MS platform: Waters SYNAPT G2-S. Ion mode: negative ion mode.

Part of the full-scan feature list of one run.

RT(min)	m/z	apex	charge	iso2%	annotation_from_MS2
0.77	216.908	4.9e4	-	-
0.77	124.007	1.9e3	-	-
0.77	238.889	1.8e3	-	-
0.85	111.009	2.6e5	1	-
0.85	173.008	3.6e4	1	-
0.85	254.979	3.1e4	1	4	C6H7O9S-
0.85	129.019	2.3e4	1	-
0.85	175.024	7.3e3	-	-
0.85	243.060	6.5e3	-	-
0.85	154.999	6.4e3	-	-
0.85	127.051	2.0e3	-	-
0.85	154.061	1.8e3	-	-
0.91	222.990	1.6e5	-	-	C6H7O7S-
0.91	249.005	4.2e3	-	-
0.91	194.926	4.1e3	-	-
0.91	134.894	2.3e3	-	-
0.91	358.836	2.3e3	-	-
0.99	191.019	5.7e5	1	1	Citric acid, C6H8O7 [M-H]-
0.99	405.023	5.4e4	1	-
0.99	310.966	2.6e4	1	4
0.99	435.951	9.9e3	-	-
0.99	430.912	6.8e3	-	-
0.99	130.998	4.3e3	-	-
0.99	452.895	3.1e3	-	-
0.99	363.876	2.6e3	-	-
0.99	341.895	2.4e3	-	-
0.99	348.921	2.4e3	-	-
1.05	332.947	1.3e4	-	-
1.05	427.004	1.2e4	-	-
1.05	151.026	2.0e3	-	-
1.11	205.034	7.2e3	-	-
1.11	147.029	6.2e3	-	-
1.11	128.035	5.8e3	-	-
1.11	387.013	5.1e3	-	-
1.11	188.055	1.7e3	-	-
1.11	115.003	1.7e3	-	-
1.19	222.990	1.7e5	1	4
1.19	302.048	9.2e3	1	-
1.19	240.049	8.0e3	-	-
1.19	342.040	6.9e3	-	-
1.19	159.066	4.3e3	-	-
1.19	468.966	3.9e3	-	-
1.19	180.065	3.4e3	1	-
1.19	381.044	2.9e3	-	-
1.19	440.005	2.3e3	-	-
1.24	260.021	9.4e4	1	4	C9H10NO6S-
1.24	319.063	6.1e4	-	-
1.24	282.003	2.2e4	-	-
1.24	225.061	2.1e4	1	3
1.24	197.067	2.1e4	-	-
1.24	263.021	1.1e4	1	5
1.24	214.017	8.1e3	1	-
1.24	439.012	4.6e3	1	-
1.24	161.045	4.2e3	-	-
1.24	190.965	3.6e3	-	-
1.24	117.019	3.6e3	-	-
1.24	379.968	3.1e3	-	-
1.24	301.052	2.7e3	-	-
1.24	211.046	2.7e3	-	-
1.24	143.034	2.5e3	-	-
1.24	418.104	2.3e3	-	-
1.24	154.061	1.7e3	-	-
1.32	192.980	3.7e4	-	-
1.32	215.102	1.2e4	-	-
1.32	341.044	4.3e3	-	-
1.32	354.078	2.6e3	-	-
1.32	123.008	1.7e3	-	-
1.38	163.060	6.9e3	-	-
1.38	232.027	5.8e3	-	-
1.38	147.066	3.1e3	-	-
1.38	213.086	1.9e3	-	-
1.38	216.032	1.6e3	-	-
1.46	188.001	2.5e4	1	-	C6H6NO4S-
1.46	324.069	1.6e4	-	-
1.46	328.042	7.4e3	1	-
1.46	280.026	7.4e3	-	-
1.46	230.113	5.7e3	-	-
1.46	103.040	2.6e3	-	-
1.46	166.013	2.4e3	-	-
1.52	182.044	5.3e4	1	-
1.52	138.056	3.2e4	-	-	C7H8NO2-
1.52	204.980	2.8e4	1	4
1.52	180.052	1.1e4	-	-
1.52	202.017	6.9e3	-	-
1.52	144.066	6.7e3	-	-
1.52	289.054	5.2e3	-	-
1.52	108.045	3.8e3	-	-
1.58	319.064	2.8e4	1	-
1.66	181.036	5.0e5	-	-	C6H5N4O3-
1.66	385.057	4.4e4	-	-
1.66	138.030	2.2e4	-	-
1.66	363.076	2.0e4	-	-
1.66	300.984	5.4e3	-	-
1.66	202.071	4.4e3	-	-
1.66	333.041	3.8e3	-	-
1.66	137.035	3.6e3	-	-
1.66	183.040	3.5e3	-	-
1.66	129.019	3.4e3	-	-
1.72	218.995	1.2e5	-	-	C7H7O6S-
1.72	220.974	2.5e4	-	-
1.72	283.065	1.7e4	-	-
1.72	315.068	4.6e3	-	-
1.72	487.088	1.7e3	-	-
1.80	165.041	5.8e5	-	-
1.80	227.996	3.7e5	1	-	C8H6NO5S-
1.80	148.040	1.7e4	-	-
1.80	141.019	2.2e3	-	-
1.80	381.033	2.1e3	-	-
1.86	338.084	5.3e4	-	-
1.86	301.053	3.8e4	-	-
1.86	175.024	2.4e4	-	-
1.86	113.024	2.0e4	-	-
1.86	191.055	1.7e4	-	-
1.86	249.005	1.0e4	-	-
1.86	173.081	8.3e3	-	-
1.86	377.104	7.6e3	-	-
1.86	366.078	7.4e3	-	-
1.86	345.077	7.1e3	-	-
1.86	162.022	6.3e3	-	-
1.86	128.035	4.4e3	-	-
1.86	262.073	3.3e3	-	-
1.86	375.088	3.0e3	-	-
1.86	431.112	2.7e3	-	-
1.86	445.092	2.6e3	-	-
1.86	164.034	2.3e3	-	-
1.86	293.031	2.2e3	-	-
1.86	187.060	2.0e3	-	-
1.86	349.019	1.7e3	-	-
1.86	124.015	1.7e3	-	-
1.94	206.995	2.8e5	-	-
1.94	278.067	1.5e5	-	-
1.94	195.051	7.4e4	-	-
1.94	393.098	5.9e4	-	-
1.94	137.024	4.8e4	-	-
1.94	232.974	3.3e4	-	-
1.94	274.000	2.6e4	-	-
1.94	329.083	1.5e4	-	-
1.94	279.096	1.4e4	-	-
1.94	529.109	1.4e4	-	-
1.94	153.018	9.2e3	-	-
1.94	172.990	6.4e3	-	-
1.94	355.060	5.7e3	-	-
1.94	401.102	4.2e3	-	-
1.94	333.078	4.2e3	-	-
1.94	389.103	3.7e3	-	-
1.94	189.075	3.6e3	-	-
1.94	391.118	3.0e3	-	-
1.94	419.149	2.2e3	-	-
1.94	275.110	2.1e3	-	-
1.94	217.070	2.0e3	-	-
1.94	227.054	1.6e3	-	-
2.00	246.989	1.6e5	-	-	C8H7O7S-
2.00	324.068	1.6e5	-	-
2.00	167.034	4.2e4	-	-
2.00	162.055	2.3e4	-	-
2.00	286.036	2.1e4	-	-
2.00	367.061	1.3e4	-	-
2.00	343.098	1.1e4	-	-
2.00	160.039	1.0e4	-	-
2.00	354.078	1.0e4	-	-
2.00	193.034	8.3e3	-	-
2.00	353.083	7.6e3	-	-
2.00	147.032	7.5e3	-	-
2.00	145.061	6.4e3	-	-
2.00	335.039	5.0e3	-	-
2.00	208.062	4.5e3	-	-
2.00	246.006	3.8e3	-	-
2.00	277.036	3.7e3	-	-
2.00	387.123	3.3e3	-	-
2.00	210.075	2.8e3	-	-
2.00	313.088	2.5e3	-	-
2.00	403.117	1.9e3	-	-
2.00	417.097	1.8e3	-	-
2.06	204.980	4.4e5	-	-	C6H5O6S-
2.06	194.044	4.1e5	-	-
2.06	150.055	1.3e5	-	-
2.06	230.011	8.3e4	-	-
2.06	125.024	4.9e4	-	-
2.06	375.124	4.2e4	1	-
2.06	413.102	3.9e4	1	-
2.06	247.025	2.8e4	-	-
2.06	285.142	2.5e4	-	-
2.06	230.995	2.3e4	-	-
2.06	284.122	2.1e4	-	-
2.06	227.101	2.0e4	-	-
2.06	258.005	1.7e4	-	-
2.06	267.095	1.3e4	-	-
2.06	341.082	1.3e4	-	-
2.06	274.036	9.7e3	-	-
2.06	361.145	8.0e3	-	-
2.06	234.989	5.9e3	-	-
2.06	123.008	5.0e3	-	-
2.06	429.097	4.8e3	-	-
2.06	415.117	4.7e3	-	-
2.06	399.086	3.9e3	-	-
2.06	387.087	3.6e3	-	-
2.06	292.082	3.1e3	-	-
2.06	180.065	3.0e3	-	-
2.06	443.112	2.6e3	-	-
2.06	398.104	2.4e3	-	-
